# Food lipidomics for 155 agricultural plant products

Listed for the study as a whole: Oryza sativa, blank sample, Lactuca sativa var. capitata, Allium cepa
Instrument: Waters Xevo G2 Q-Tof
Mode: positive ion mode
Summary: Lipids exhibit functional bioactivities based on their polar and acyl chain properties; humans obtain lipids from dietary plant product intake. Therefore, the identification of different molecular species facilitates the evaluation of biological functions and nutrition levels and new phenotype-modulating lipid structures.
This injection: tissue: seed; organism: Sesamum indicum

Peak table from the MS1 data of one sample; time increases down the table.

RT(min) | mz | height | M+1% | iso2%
11.51 | 810.727 | 3.6e2 | - | -
11.51 | 898.794 | 8.4e2 | - | -
11.51 | 519.295 | 6.0e2 | - | -
11.51 | 182.194 | 3.7e2 | - | -
11.52 | 144.982 | 4.4e2 | - | -
11.52 | 107.071 | 3.8e2 | - | -
11.52 | 950.912 | 3.7e2 | - | -
11.52 | 114.091 | 6.4e2 | - | -
11.52 | 796.739 | 5.2e2 | - | -
11.52 | 824.774 | 4.5e2 | - | -
11.52 | 822.757 | 4.5e2 | - | -
11.52 | 123.932 | 4.4e2 | - | -
11.53 | 1042.947 | 6.4e2 | - | -
11.53 | 485.433 | 5.0e2 | 44 | -
11.53 | 329.005 | 4.0e2 | - | -
11.53 | 1044.970 | 7.9e2 | - | -
11.53 | 195.127 | 7.7e2 | - | -
11.53 | 199.172 | 5.7e2 | - | -
11.53 | 810.745 | 5.3e2 | - | -
11.53 | 797.735 | 4.5e2 | - | -
11.53 | 989.927 | 3.5e2 | - | -
11.53 | 849.769 | 3.5e2 | - | -
11.54 | 1081.996 | 9.9e2 | - | -
11.54 | 1017.964 | 7.9e2 | - | -
11.54 | 1042.999 | 6.9e2 | - | -
11.54 | 517.291 | 5.9e2 | - | -
11.54 | 874.795 | 5.0e2 | - | -
11.54 | 901.788 | 5.0e2 | - | -
11.54 | 1007.885 | 4.3e2 | - | -
11.54 | 156.114 | 4.1e2 | - | -
11.54 | 198.160 | 3.8e2 | - | -
11.54 | 441.304 | 5.3e2 | - | -
11.54 | 1007.905 | 4.5e2 | - | -
11.54 | 157.135 | 3.9e2 | - | -
11.55 | 1044.962 | 8.1e2 | - | -
11.55 | 393.293 | 6.3e2 | - | -
11.55 | 433.338 | 6.0e2 | - | -
11.55 | 400.351 | 5.3e2 | - | -
11.55 | 327.002 | 5.3e2 | - | -
11.55 | 875.775 | 3.6e2 | - | -
11.56 | 1043.971 | 1.3e3 | - | -
11.56 | 193.144 | 1.1e3 | - | -
11.56 | 449.344 | 9.5e2 | - | -
11.56 | 808.737 | 6.3e2 | - | -
11.56 | 156.117 | 5.7e2 | - | -
11.56 | 413.265 | 5.6e2 | - | -
11.56 | 1005.947 | 5.1e2 | - | -
11.56 | 187.129 | 4.3e2 | - | -
11.56 | 199.167 | 4.0e2 | - | -
11.56 | 864.794 | 3.6e2 | - | -
11.57 | 977.923 | 7.9e2 | - | -
11.57 | 876.797 | 7.4e2 | - | -
11.57 | 428.378 | 7.1e2 | - | -
11.57 | 823.758 | 6.5e2 | - | -
11.57 | 904.824 | 4.9e2 | - | -
11.57 | 384.350 | 4.3e2 | - | -
11.57 | 117.095 | 3.7e2 | - | -
11.57 | 477.372 | 6.7e2 | - | -
11.57 | 1012.915 | 4.2e2 | - | -
11.57 | 267.139 | 3.9e2 | - | -
11.58 | 900.776 | 7.7e2 | - | -
11.58 | 444.410 | 7.6e2 | - | -
11.58 | 896.738 | 7.0e2 | - | -
11.58 | 309.225 | 6.9e2 | - | -
11.58 | 1005.923 | 5.9e2 | - | -
11.58 | 1044.987 | 5.9e2 | - | -
11.58 | 199.181 | 5.8e2 | - | -
11.58 | 198.164 | 5.2e2 | - | -
11.58 | 848.792 | 3.9e2 | - | -
11.58 | 852.782 | 3.5e2 | - | -
11.58 | 517.295 | 7.0e2 | - | -
11.58 | 874.775 | 6.8e2 | - | -
11.58 | 167.037 | 5.6e2 | - | -
11.58 | 1008.893 | 4.4e2 | - | -
11.58 | 226.180 | 4.0e2 | - | -
11.58 | 1082.975 | 3.9e2 | - | -
11.58 | 1005.965 | 3.7e2 | - | -
11.58 | 822.733 | 3.7e2 | - | -
11.59 | 900.793 | 1.2e3 | 48 | -
11.59 | 899.783 | 6.9e2 | - | -
11.59 | 900.820 | 6.2e2 | - | -
11.60 | 279.162 | 1.4e3 | - | -
11.60 | 977.908 | 5.3e2 | - | -
11.60 | 117.092 | 4.0e2 | - | -
11.60 | 195.125 | 8.1e2 | - | -
11.60 | 393.284 | 5.8e2 | - | -
11.60 | 327.010 | 5.7e2 | - | -
11.60 | 244.194 | 5.2e2 | - | -
11.60 | 850.778 | 4.4e2 | - | -
11.60 | 164.957 | 4.3e2 | - | -
11.60 | 157.138 | 4.2e2 | - | -
11.60 | 185.117 | 4.0e2 | - | -
11.60 | 267.154 | 3.7e2 | - | -
11.60 | 171.104 | 4.3e2 | - | -
11.61 | 346.276 | 6.5e2 | - | -
11.61 | 167.034 | 5.9e2 | - | -
11.61 | 144.986 | 5.4e2 | - | -
11.61 | 517.287 | 5.3e2 | - | -
11.61 | 837.777 | 5.1e2 | - | -
11.61 | 478.377 | 4.8e2 | - | -
11.61 | 414.268 | 3.6e2 | - | -
11.61 | 237.175 | 5.5e2 | - | -
11.61 | 275.167 | 3.6e2 | - | -
11.62 | 902.808 | 8.7e2 | 84 | -
11.62 | 102.092 | 8.1e2 | - | -
11.62 | 384.342 | 4.7e2 | - | -
11.62 | 823.735 | 3.9e2 | - | -
11.62 | 422.275 | 3.8e2 | - | -
11.62 | 151.096 | 8.6e2 | - | -
11.62 | 328.267 | 5.7e2 | - | -
11.62 | 123.931 | 5.4e2 | - | -
11.62 | 166.965 | 3.7e2 | - | -
11.63 | 1042.966 | 1.2e3 | - | -
11.63 | 171.145 | 9.1e2 | - | -
11.63 | 822.748 | 8.4e2 | - | -
11.63 | 207.159 | 6.9e2 | - | -
11.63 | 838.781 | 5.2e2 | - | -
11.63 | 127.114 | 5.9e2 | - | -
11.63 | 782.710 | 4.2e2 | - | -
11.63 | 416.375 | 3.9e2 | - | -
11.63 | 293.175 | 6.6e2 | - | -
11.63 | 810.763 | 5.4e2 | - | -
11.63 | 418.245 | 4.7e2 | - | -
11.64 | 413.269 | 6.7e2 | - | -
11.64 | 1014.921 | 4.4e2 | - | -
11.64 | 399.343 | 1.5e3 | - | -
11.64 | 371.314 | 9.6e2 | - | -
11.64 | 1081.991 | 7.5e2 | - | -
11.64 | 1041.937 | 7.4e2 | - | -
11.64 | 1005.943 | 5.8e2 | - | -
11.64 | 167.038 | 5.4e2 | - | -
11.64 | 130.055 | 5.3e2 | - | -
11.64 | 794.706 | 4.4e2 | - | -
11.64 | 478.386 | 3.7e2 | - | -
11.65 | 279.159 | 1.3e3 | - | -
11.65 | 1041.976 | 8.8e2 | - | -
11.65 | 824.762 | 6.8e2 | - | -
11.65 | 519.296 | 5.9e2 | - | -
11.65 | 400.354 | 4.6e2 | - | -
11.65 | 253.185 | 4.6e2 | - | -
11.65 | 872.764 | 4.0e2 | - | -
11.65 | 187.131 | 3.5e2 | - | -
11.65 | 156.141 | 3.5e2 | - | -
11.65 | 228.197 | 1.6e3 | 20 | -
11.65 | 103.114 | 1.3e3 | - | -
11.65 | 193.143 | 9.9e2 | - | -
11.65 | 444.401 | 9.5e2 | - | -
11.65 | 156.114 | 7.9e2 | - | -
11.65 | 517.304 | 6.7e2 | - | -
11.65 | 114.093 | 6.6e2 | - | -
11.65 | 338.332 | 5.3e2 | - | -
11.65 | 229.205 | 4.0e2 | - | -
11.65 | 450.363 | 3.7e2 | - | -
11.66 | 166.961 | 4.1e2 | - | -
11.66 | 1042.978 | 1.5e3 | - | -
11.66 | 237.172 | 8.3e2 | - | -
11.66 | 808.736 | 7.9e2 | - | -
11.66 | 433.336 | 6.6e2 | - | -
11.67 | 329.010 | 5.6e2 | - | -
11.67 | 149.937 | 1.1e3 | - | -
11.67 | 151.099 | 8.4e2 | - | -
11.67 | 338.345 | 6.3e2 | - | -
11.67 | 293.170 | 4.4e2 | - | -
11.67 | 125.933 | 4.2e2 | - | -
11.67 | 171.145 | 1.2e3 | - | -
11.67 | 1004.954 | 6.1e2 | - | -
11.67 | 896.773 | 4.8e2 | - | -
11.67 | 782.713 | 4.4e2 | - | -
11.67 | 877.796 | 3.8e2 | - | -
11.68 | 1017.950 | 6.7e2 | - | -
11.68 | 244.187 | 5.8e2 | - | -
11.68 | 838.773 | 3.5e2 | - | -
11.68 | 449.348 | 9.8e2 | - | -
11.68 | 237.165 | 4.6e2 | - | -
11.68 | 393.282 | 3.8e2 | - | -
11.69 | 449.338 | 1.2e3 | - | -
11.69 | 492.383 | 4.1e2 | - | -
11.69 | 422.305 | 3.9e2 | - | -
11.69 | 477.362 | 1.3e3 | - | -
11.69 | 226.181 | 5.4e2 | - | -
11.69 | 267.145 | 4.7e2 | - | -
11.70 | 992.928 | 9.2e2 | - | -
11.70 | 195.124 | 9.0e2 | - | -
11.70 | 1029.967 | 7.1e2 | - | -
11.70 | 450.356 | 5.7e2 | - | -
11.70 | 371.307 | 5.4e2 | - | -
11.70 | 328.264 | 5.4e2 | - | -
11.70 | 252.189 | 3.5e2 | - | -
11.71 | 444.408 | 8.0e2 | - | -
11.71 | 964.925 | 7.4e2 | - | -
11.71 | 965.949 | 6.5e2 | - | -
11.71 | 837.769 | 5.4e2 | - | -
11.71 | 327.078 | 6.5e2 | - | -
11.71 | 156.115 | 4.9e2 | - | -
11.71 | 413.263 | 4.5e2 | - | -
11.72 | 151.096 | 9.5e2 | - | -
11.72 | 850.749 | 5.0e2 | - | -
11.72 | 903.816 | 4.4e2 | - | -
11.72 | 891.810 | 4.0e2 | - | -
11.72 | 127.109 | 3.9e2 | - | -
